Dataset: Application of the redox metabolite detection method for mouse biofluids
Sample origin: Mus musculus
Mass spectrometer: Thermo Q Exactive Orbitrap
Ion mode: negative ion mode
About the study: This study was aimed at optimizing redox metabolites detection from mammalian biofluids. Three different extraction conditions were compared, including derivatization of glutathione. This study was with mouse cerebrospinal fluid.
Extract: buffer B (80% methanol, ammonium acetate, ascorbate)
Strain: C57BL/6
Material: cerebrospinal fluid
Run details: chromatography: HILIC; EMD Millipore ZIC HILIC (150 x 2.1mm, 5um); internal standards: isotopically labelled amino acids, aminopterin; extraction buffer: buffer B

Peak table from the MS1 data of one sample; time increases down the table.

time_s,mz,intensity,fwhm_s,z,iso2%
552,292.059,9.8e4,11,-,-
552,96.977,9.5e4,6,-,-
552,169.087,4.6e4,53,-,-
552,522.108,4.4e4,12,-,-
552,370.021,3.6e4,12,-,-
552,270.982,2.6e4,9,-,-
552,585.019,2.0e4,11,-,-
552,140.035,2.0e4,17,-,-
553,538.071,2.2e4,9,-,-
554,145.068,5.6e4,11,-,-
554,322.083,3.3e4,4,-,-
554,213.049,3.2e4,17,-,-
554,344.024,3.1e4,11,-,-
554,112.999,2.7e4,17,-,-
554,101.072,2.2e4,12,-,-
554,392.002,2.1e4,15,-,-
554,460.109,1.9e4,9,-,-
554,456.984,1.8e4,12,-,-
554,141.019,1.8e4,47,-,-
555,278.057,5.8e4,3,-,-
555,332.063,5.1e4,13,-,-
555,282.071,1.9e4,9,-,-
555,109.041,6.6e4,27,-,-
555,544.089,5.5e4,12,-,-
555,125.036,5.0e4,15,-,-
555,398.020,4.4e4,20,-,-
555,292.067,3.1e4,13,-,-
555,166.051,2.3e4,17,-,-
555,105.936,2.2e4,8,-,-
555,197.155,2.0e4,6,-,-
555,712.143,2.0e4,6,-,-
555,392.012,1.9e4,9,-,-
556,249.171,1.9e4,11,-,-
557,201.019,8.9e4,17,-,-
557,146.059,7.0e4,15,-,-
557,357.077,6.3e4,12,-,-
557,329.078,3.6e4,8,-,-
557,314.041,2.5e4,7,-,-
557,74.025,2.5e4,17,-,-
557,335.083,2.0e4,6,-,-
557,351.070,1.9e4,8,-,-
557,329.087,1.8e4,11,-,-
557,375.032,1.8e4,12,-,-
557,566.072,1.7e4,15,-,-
557,334.090,1.7e4,11,-,-
557,280.207,1.7e4,6,-,-
558,503.146,2.7e4,9,-,-
558,345.024,1.9e4,5,-,-
558,147.066,5.5e4,20,-,-
558,145.056,4.7e4,15,-,-
558,154.015,4.7e4,29,-,-
558,127.004,4.6e4,66,-,-
558,319.027,4.4e4,10,-,-
558,145.057,4.1e4,6,-,-
558,481.165,4.0e4,10,-,-
558,266.991,2.3e4,14,-,-
558,185.042,2.3e4,14,-,-
558,223.077,2.2e4,3,-,-
558,373.052,2.0e4,8,-,-
558,251.165,1.9e4,8,-,-
558,192.103,1.8e4,6,-,-
558,242.176,1.7e4,5,-,-
559,351.060,2.7e4,14,-,-
560,230.039,5.3e4,9,-,-
560,397.070,4.8e4,6,-,-
560,145.123,4.7e4,432,-,-
560,183.018,4.4e4,14,-,-
560,145.068,4.1e4,6,-,-
560,225.034,3.2e4,11,-,-
560,223.010,3.2e4,9,-,-
560,133.014,2.9e4,18,-,-
560,168.015,2.7e4,12,-,-
560,142.999,2.7e4,35,-,-
560,391.053,2.6e4,9,-,-
560,129.039,2.4e4,15,-,-
560,291.006,2.0e4,11,-,-
560,525.128,1.9e4,6,-,-
560,457.024,1.7e4,8,-,-
560,130.087,1.7e4,6,-,-
560,299.097,1.6e4,5,-,-
561,323.079,1.2e5,5,-,-
561,463.041,1.9e4,6,-,-
561,273.008,1.1e5,12,-,-
561,394.966,6.5e4,5,-,-
561,303.081,5.5e4,6,-,-
561,313.001,5.3e4,10,-,-
561,131.046,4.1e4,18,-,-
561,93.019,4.0e4,23,-,-
561,132.868,3.6e4,20,-,-
561,306.984,3.5e4,12,-,-
561,229.044,3.1e4,15,-,-
561,188.020,3.0e4,15,-,-
561,241.012,2.8e4,14,-,-
561,239.004,2.6e4,6,-,-
561,288.982,2.6e4,5,-,-
561,137.967,2.6e4,32,-,-
561,133.066,2.3e4,82,-,-
561,113.036,2.1e4,21,-,-
561,266.151,2.0e4,4,-,-
561,172.025,2.0e4,32,-,-
